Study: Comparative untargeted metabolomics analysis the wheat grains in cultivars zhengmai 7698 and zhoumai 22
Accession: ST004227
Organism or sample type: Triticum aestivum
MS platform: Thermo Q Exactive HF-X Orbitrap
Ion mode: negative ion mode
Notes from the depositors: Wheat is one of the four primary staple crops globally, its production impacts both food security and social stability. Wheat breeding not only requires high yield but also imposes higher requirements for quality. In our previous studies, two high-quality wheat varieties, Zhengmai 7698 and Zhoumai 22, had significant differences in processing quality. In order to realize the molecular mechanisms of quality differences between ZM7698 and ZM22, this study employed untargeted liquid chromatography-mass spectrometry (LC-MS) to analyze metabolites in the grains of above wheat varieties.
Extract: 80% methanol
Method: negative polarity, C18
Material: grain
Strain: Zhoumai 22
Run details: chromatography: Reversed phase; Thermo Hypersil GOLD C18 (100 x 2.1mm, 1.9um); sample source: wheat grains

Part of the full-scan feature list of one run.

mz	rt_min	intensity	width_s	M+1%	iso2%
551.2995	8.83	2.5e6	5	32	36
385.9389	8.83	2.4e6	61	-	-
928.8356	8.83	1.5e6	16	-	-
489.2996	8.83	1.3e6	5	-	-
699.3818	8.84	4.0e6	5	36	-
467.3167	8.84	4.0e6	4	31	-
629.3161	8.84	3.8e6	4	29	-
653.3762	8.84	3.3e6	5	40	-
293.2124	8.84	1.7e6	6	-	-
697.3036	8.84	1.4e6	4	-	-
524.2785	8.84	1.4e6	5	42	-
718.8563	8.85	2.7e6	60	21	-
249.9637	8.85	2.4e6	74	-	-
306.0767	8.86	4.2e6	5	12	-
650.8688	8.86	3.8e6	105	16	-
485.2789	8.86	2.0e6	7	24	-
328.0586	8.86	1.9e6	5	-	-
582.8812	8.88	5.4e6	123	-	-
389.3064	8.88	4.8e6	5	24	-
792.8608	8.88	4.2e6	39	19	-
438.2628	8.88	3.8e6	5	21	-
526.3153	8.88	2.3e6	6	27	-
374.9066	8.88	2.1e6	60	-	-
665.2779	8.88	1.8e6	5	31	-
657.8892	8.88	1.3e6	39	37	-
597.2916	8.89	6.5e6	8	28	-
635.4171	8.89	3.8e6	8	39	-
733.2654	8.89	1.3e6	5	-	-
724.8733	8.90	6.4e6	59	15	-
478.2949	8.90	4.0e6	4	-	-
366.2650	8.90	2.0e6	4	22	-
500.2788	8.90	1.9e6	5	32	-
860.8481	8.90	2.5e6	39	-	-
323.2592	8.90	1.8e6	6	22	-
387.2180	8.91	1.4e6	4	-	-
355.3219	8.92	2.5e6	12	-	-
1040.2430	8.93	2.5e6	8	-	-
837.2847	8.93	2.1e6	7	-	-
606.3031	8.93	1.8e6	8	33	-
381.2623	8.93	1.3e6	14	-	-
397.2593	8.94	2.3e6	4	19	-
768.2934	8.95	8.3e6	6	48	8
313.2749	8.95	5.1e6	15	19	-
325.2748	8.95	3.2e6	6	22	-
505.2573	8.95	3.0e6	6	26	-
534.3020	8.95	1.9e6	8	43	-
885.2068	8.95	1.6e6	10	-	-
953.5641	8.96	7.5e6	4	55	15
1063.5984	8.96	7.3e6	4	54	19
816.2159	8.96	7.2e6	10	-	-
836.2810	8.96	5.7e6	6	-	-
1083.6631	8.96	4.6e6	4	64	22
1043.5332	8.96	4.3e6	5	48	-
904.2685	8.96	4.3e6	7	32	-
663.2769	8.96	4.0e6	6	38	-
554.3013	8.96	3.5e6	8	30	34
1199.5720	8.96	3.4e6	4	43	-
1111.5201	8.96	2.9e6	5	47	-
1151.6503	8.96	2.3e6	4	-	-
606.2372	8.96	2.3e6	9	32	-
1219.6359	8.96	2.3e6	4	68	-
1020.1779	8.96	2.0e6	11	32	-
674.2235	8.96	1.8e6	9	-	-
1267.5585	8.96	1.8e6	5	78	-
196.0373	8.96	1.8e6	5	-	-
1179.5072	8.96	1.5e6	4	51	-
1108.2298	8.96	1.5e6	6	33	-
1131.5856	8.97	4.5e6	4	54	27
534.2369	8.97	4.0e6	8	28	35
972.2555	8.97	3.0e6	8	-	-
770.6152	8.97	2.9e6	38	-	-
952.1902	8.97	2.7e6	11	-	-
457.2960	8.97	2.7e6	5	40	-
476.4788	8.97	2.3e6	3	-	-
628.2189	8.97	1.9e6	8	-	-
686.4790	8.97	1.8e6	21	-	-
560.2315	8.97	1.7e6	5	-	-
696.2067	8.97	1.4e6	8	-	-
602.2244	8.97	1.3e6	9	-	-
459.2755	8.98	4.3e6	5	32	-
547.3284	8.98	2.0e6	5	-	-
634.2347	8.98	1.4e6	9	-	-
221.6979	8.98	1.3e6	5	-	-
992.6085	8.99	8.8e6	4	54	18
884.2032	8.99	4.2e6	10	-	-
1080.6605	8.99	3.4e6	5	64	24
1019.5349	8.99	1.4e6	5	71	-
1088.1647	8.99	1.4e6	11	-	-
610.2376	9.00	8.4e6	5	27	-
678.2251	9.00	3.5e6	5	34	-
481.2573	9.00	3.2e6	8	24	-
393.1719	9.00	2.8e6	8	21	-
817.2194	9.00	2.6e6	9	-	-
1130.6607	9.00	2.5e6	5	60	30
1031.6519	9.00	2.1e6	3	62	-
816.6208	9.00	2.1e6	12	-	-
746.2127	9.00	2.1e6	5	-	-
583.3103	9.00	1.7e6	4	-	-
1060.5956	9.00	1.6e6	5	77	-
1218.7121	9.00	1.4e6	4	66	-
299.2015	9.01	9.0e6	4	23	-
367.1888	9.01	9.0e6	4	23	-
257.2121	9.01	8.1e6	4	18	-
767.3690	9.01	7.8e6	5	46	13
397.1351	9.01	5.7e6	5	20	-
476.2380	9.01	5.6e6	9	-	-
558.2815	9.01	5.3e6	4	26	-
697.3029	9.01	5.0e6	5	33	-
815.5324	9.01	3.2e6	4	43	-
835.3560	9.01	2.7e6	5	-	-
415.1454	9.01	2.2e6	5	-	-
561.5769	9.01	1.9e6	4	-	-
435.1764	9.01	1.8e6	5	-	-
503.1640	9.01	1.5e6	4	-	-
605.3548	9.01	1.5e6	5	-	-
770.5063	9.02	4.7e6	47	-	-
721.3626	9.02	2.0e6	4	41	-
626.2679	9.02	1.6e6	4	-	-
689.3525	9.02	1.6e6	5	-	-
477.3217	9.02	1.4e6	9	-	-
561.0878	9.02	1.3e6	4	-	-
300.9916	9.02	1.3e6	10	-	-
435.2106	9.03	9.3e6	6	25	-
115.9195	9.03	4.6e6	8	-	-
812.5123	9.03	2.2e6	4	-	-
800.5452	9.03	1.5e6	38	57	-
837.4897	9.03	1.5e6	13	52	-
906.5347	9.03	1.3e6	5	-	-
369.2757	9.04	7.7e6	5	28	-
476.2468	9.04	4.6e6	5	-	-
297.2433	9.04	4.6e6	8	-	-
1002.7522	9.04	2.4e6	23	65	-
476.3303	9.04	2.3e6	10	-	-
221.7024	9.04	2.1e6	11	-	-
437.2637	9.04	1.7e6	4	-	-
612.3300	9.04	1.6e6	6	-	-
771.6190	9.04	1.5e6	39	-	-
383.2915	9.04	1.5e6	5	-	-
998.7219	9.04	1.4e6	22	67	-
769.5032	9.05	9.6e6	45	-	-
725.3974	9.05	5.0e6	4	41	-
792.4475	9.05	4.2e6	5	40	-
804.5761	9.05	3.2e6	46	-	-
489.3067	9.05	3.1e6	5	-	-
679.3915	9.05	3.1e6	5	40	-
809.5100	9.05	2.0e6	5	43	-
450.2630	9.05	1.6e6	5	-	-
1006.5394	9.05	1.6e6	4	-	-
860.4332	9.05	1.6e6	3	-	-
712.2391	9.05	1.4e6	5	-	-
497.1418	9.06	7.0e6	5	21	-
380.2806	9.06	3.5e6	5	23	-
609.3475	9.06	1.4e6	4	-	-
429.1539	9.07	7.2e6	6	19	-
643.2482	9.07	5.8e6	6	28	-
565.1288	9.07	5.5e6	6	28	-
336.2545	9.07	5.3e6	5	23	-
779.2234	9.07	2.5e6	6	29	-
701.1047	9.07	2.1e6	5	-	-
423.1371	9.07	2.0e6	5	-	-
481.1968	9.07	1.8e6	6	-	-
1007.7321	9.07	1.4e6	25	-	-
404.2421	9.07	1.3e6	5	-	-
711.2356	9.08	4.0e6	6	-	-
633.1173	9.08	3.2e6	6	29	-
768.5545	9.08	2.1e6	44	-	-
769.0916	9.08	1.9e6	5	-	-
255.1964	9.08	1.6e6	11	-	-
847.2106	9.08	1.4e6	6	-	-
476.2262	9.08	1.4e6	4	-	-
413.2099	9.09	8.1e6	6	21	-
976.7380	9.09	5.1e6	40	-	-
625.3442	9.09	2.6e6	7	34	-
277.2173	9.09	1.7e6	6	-	-
656.2408	9.09	1.6e6	4	-	-
633.4009	9.09	1.6e6	4	-	-
579.2847	9.10	7.2e6	6	37	8
401.3425	9.10	5.3e6	8	30	-
588.3310	9.10	2.8e6	5	26	-
293.1949	9.10	2.2e6	4	-	-
588.2537	9.10	2.1e6	5	34	-
805.5795	9.10	1.5e6	42	-	-
402.2415	9.11	6.9e6	6	24	-
557.2731	9.11	1.9e6	6	-	-
363.2154	9.12	3.0e6	5	-	-
579.3386	9.12	2.4e6	8	44	-
339.2152	9.13	9.7e6	4	18	-
594.3027	9.13	2.5e6	5	-	-
407.2028	9.13	1.6e6	3	-	-
475.1902	9.13	1.4e6	3	-	-
364.2859	9.14	1.6e6	5	-	-
614.3318	9.14	1.4e6	7	-	-
501.2234	9.15	3.4e6	5	26	-
472.3431	9.15	1.3e6	5	-	-
121.0283	9.16	6.9e6	14	-	-
812.5123	9.16	3.3e6	3	-	-
790.5610	9.16	2.2e6	4	50	-
995.6112	9.16	1.9e6	4	50	-
619.2889	9.16	1.7e6	7	-	-
769.2973	9.17	6.1e6	9	-	-
537.3281	9.17	3.7e6	5	43	-
622.2899	9.17	2.3e6	9	38	40
952.5686	9.17	2.3e6	4	45	-
685.4819	9.17	2.2e6	33	-	-
1491.5864	9.17	1.7e6	8	-	-
1001.7411	9.17	1.6e6	23	-	-
1288.6275	9.18	5.9e6	7	36	14
459.2965	9.18	4.0e6	6	31	-
572.2970	9.18	3.3e6	9	-	-
531.3171	9.18	3.2e6	6	38	-
608.3583	9.18	2.3e6	7	-	-
358.2519	9.18	1.5e6	8	-	-
1347.9032	9.18	1.5e6	7	57	-
1264.8334	9.18	1.4e6	6	64	-
505.2578	9.19	8.1e6	6	25	-
564.0770	9.19	4.6e6	5	56	-
504.0955	9.19	2.6e6	5	30	-
630.3084	9.19	2.6e6	7	48	-
565.0311	9.19	2.5e6	4	-	-
1023.6429	9.19	2.3e6	5	67	-
565.0823	9.19	1.6e6	6	-	-
459.2520	9.19	1.4e6	8	-	-
831.4751	9.19	1.3e6	9	57	-
794.5349	9.19	1.3e6	5	-	-
121.0283	9.20	6.6e6	4	-	-
564.5747	9.20	5.5e6	7	22	-
120.4073	9.20	3.0e6	5	-	-
504.5161	9.20	3.0e6	6	-	-
141.0822	9.20	2.2e6	6	-	-
694.2883	9.20	1.8e6	8	-	-
141.0858	9.20	1.7e6	6	-	-
120.5188	9.20	1.7e6	5	-	-
567.2946	9.20	1.6e6	5	-	-
1073.6344	9.20	1.5e6	4	58	61
762.2767	9.20	1.5e6	9	-	-
120.4101	9.20	1.5e6	5	-	-
221.6994	9.20	1.5e6	5	-	-
343.1889	9.20	1.4e6	7	-	-
415.2258	9.20	1.4e6	9	-	-
1287.6244	9.21	8.9e6	7	-	-
239.0595	9.21	5.1e6	8	-	-
1355.6112	9.21	4.7e6	8	62	35
469.2572	9.21	4.2e6	5	27	-
224.0689	9.21	2.9e6	6	-	-
149.0086	9.21	2.8e6	15	-	-
313.0786	9.21	1.8e6	6	-	-
299.0262	9.21	1.8e6	5	-	-
1424.6029	9.21	1.7e6	8	-	-
225.0072	9.21	1.4e6	6	-	-
225.0249	9.21	1.4e6	5	-	-
350.2699	9.22	1.0e7	5	25	-
275.2017	9.22	2.4e6	7	28	-
418.2576	9.22	2.3e6	4	-	-
224.0272	9.22	1.7e6	8	-	-
363.2541	9.23	2.2e6	5	26	-
397.1351	9.23	1.7e6	5	-	-
830.2642	9.24	1.7e6	9	-	-
1244.7269	9.24	1.7e6	4	58	-
573.2895	9.24	1.6e6	4	-	-
1423.5996	9.25	2.9e6	8	-	-
1114.6208	9.25	2.6e6	5	63	-
793.3850	9.25	2.0e6	5	45	-
690.2765	9.25	1.6e6	9	-	-
758.2641	9.25	1.5e6	9	-	-
457.2961	9.25	1.4e6	11	-	-
471.2755	9.25	1.3e6	4	-	-
904.2685	9.26	9.6e6	10	36	-
663.2771	9.26	7.9e6	6	29	-
972.2556	9.26	7.5e6	6	35	-
821.5442	9.26	5.8e6	14	45	18
1108.2300	9.26	2.7e6	12	52	-
731.2643	9.26	2.1e6	5	33	-
455.3168	9.26	1.8e6	5	47	-
770.2995	9.26	1.8e6	9	-	-
799.2520	9.26	1.6e6	5	-	-
1040.2435	9.26	4.6e6	11	38	15
469.3324	9.26	4.1e6	5	37	-
395.2914	9.26	2.7e6	5	24	-
1176.2176	9.26	2.1e6	11	-	-
395.2205	9.26	1.4e6	6	-	-
339.2328	9.27	8.8e6	5	22	-
121.0284	9.28	6.9e6	18	-	-
971.6115	9.29	3.9e6	4	50	16
391.3219	9.29	2.5e6	7	27	-
588.2536	9.31	1.0e7	5	26	7
656.2411	9.31	7.0e6	5	31	6
724.2287	9.31	4.1e6	5	23	-
389.2465	9.31	3.7e6	5	28	34
453.2016	9.31	3.1e6	9	-	-
792.2161	9.31	2.9e6	4	28	-
860.2033	9.31	1.9e6	4	35	-
546.2816	9.31	1.3e6	5	-	-
478.2941	9.32	7.6e6	5	24	-
1026.6057	9.32	2.7e6	5	48	-
405.3011	9.32	1.3e6	4	-	-
507.4829	9.33	2.2e6	6	28	-
982.5407	9.33	1.4e6	4	47	-
1059.6633	9.33	1.4e6	6	64	-
130.9431	9.34	6.7e6	8	-	-
390.3013	9.34	2.1e6	4	-	-
269.0456	9.34	1.9e6	5	-	-
676.3061	9.35	7.4e6	6	30	-
847.2106	9.35	5.3e6	6	34	12
491.3230	9.35	4.5e6	4	29	-
239.2014	9.35	4.1e6	5	19	-
1002.6061	9.35	3.6e6	4	49	22
915.1985	9.35	3.4e6	6	39	-
812.2811	9.35	3.3e6	6	37	-
589.9016	9.35	2.4e6	19	-	-
779.2234	9.36	7.8e6	6	28	9
744.2940	9.36	4.9e6	6	31	-
880.2685	9.36	2.4e6	6	39	-
948.2561	9.36	2.3e6	6	41	-
983.1851	9.36	2.0e6	7	39	-
465.3404	9.36	1.7e6	12	36	-
1016.2436	9.36	1.6e6	6	40	-
1051.1723	9.36	1.6e6	5	-	-
307.1893	9.36	1.5e6	5	-	-
530.3015	9.36	1.5e6	5	-	-
555.2840	9.36	1.4e6	5	-	-
1070.5922	9.36	1.3e6	4	54	-
552.3307	9.36	1.3e6	6	-	-
471.3118	9.37	5.6e6	5	29	-
466.2940	9.37	4.6e6	5	25	-
365.2309	9.37	2.4e6	6	-	-
116.9274	9.38	8.6e6	19	-	-
496.2684	9.38	8.5e6	5	26	-
563.3439	9.38	4.7e6	4	-	-
569.2118	9.38	4.5e6	5	28	-
152.9948	9.38	4.4e6	6	-	-
132.9224	9.38	3.3e6	16	-	-
465.3122	9.38	3.3e6	5	25	-
607.4223	9.38	3.1e6	11	46	-
586.2385	9.38	1.3e6	6	-	-
130.9431	9.39	6.4e6	9	-	-
591.1935	9.39	6.0e6	6	24	-
659.1817	9.39	3.2e6	5	32	-
518.2500	9.39	2.9e6	5	26	-
369.2049	9.39	2.6e6	5	23	-
727.1685	9.39	2.1e6	5	27	-
116.9197	9.39	1.6e6	16	-	-
409.2363	9.39	1.5e6	6	-	-
718.8556	9.40	2.3e6	13	-	-
860.8480	9.40	2.3e6	13	-	-
782.4968	9.40	2.1e6	23	-	-
299.2592	9.41	2.3e6	5	20	-
312.2546	9.41	2.1e6	4	-	-
443.3170	9.41	1.8e6	6	28	-
571.2892	9.42	8.7e6	7	30	7
721.5036	9.42	3.4e6	36	-	-
239.0711	9.42	2.4e6	9	-	-
495.2732	9.43	1.4e6	5	-	-
531.3178	9.44	1.6e6	5	-	-
439.2491	9.45	5.0e6	5	31	-
473.2914	9.45	3.3e6	5	31	-
543.1778	9.45	2.3e6	6	33	-
441.3011	9.45	1.7e6	6	-	-
225.2221	9.46	9.8e6	5	20	-
407.2023	9.46	4.3e6	5	24	-
389.2465	9.46	3.6e6	5	24	-
475.1905	9.46	3.3e6	5	22	-
543.1504	9.46	2.0e6	6	29	-
577.4242	9.47	7.5e6	3	42	8
645.4119	9.47	4.7e6	4	39	-
631.4949	9.47	4.4e6	3	52	-
781.3866	9.47	4.3e6	4	36	-
323.2227	9.47	2.5e6	4	-	-
611.1377	9.47	2.4e6	6	22	-
527.4084	9.47	2.3e6	3	28	-
571.4347	9.47	1.8e6	4	45	-
238.9315	9.47	1.6e6	18	-	-
617.1549	9.48	8.8e6	6	26	6
295.1890	9.48	7.9e6	5	18	-
685.1424	9.48	6.8e6	6	26	-
407.1753	9.48	6.5e6	6	23	-
753.1301	9.48	4.3e6	6	29	-
713.3994	9.48	4.2e6	4	43	-
821.1179	9.48	3.3e6	6	31	-
499.1517	9.48	2.9e6	5	19	-
849.3741	9.48	2.7e6	4	47	-
431.1639	9.48	2.6e6	5	21	-
410.2735	9.48	2.5e6	4	22	-
475.1626	9.48	2.5e6	6	34	-
917.3618	9.48	2.0e6	4	41	-
363.1768	9.48	1.9e6	4	-	-
635.1268	9.48	1.6e6	5	-	-
567.1392	9.48	1.6e6	6	-	-
731.3711	9.48	1.6e6	3	43	-
335.1762	9.48	1.5e6	5	-	-
985.3491	9.48	1.3e6	5	50	-
663.3826	9.48	1.3e6	3	-	-
889.1056	9.49	1.5e6	7	-	-
357.1597	9.49	1.5e6	6	-	-
327.2906	9.50	2.8e6	5	26	-
340.2850	9.50	1.9e6	5	-	-
374.9067	9.50	1.7e6	18	-	-
546.2817	9.53	7.4e6	5	30	-
449.3251	9.53	4.4e6	9	23	-
455.3169	9.53	1.4e6	5	-	-
459.3119	9.54	6.1e6	5	32	-
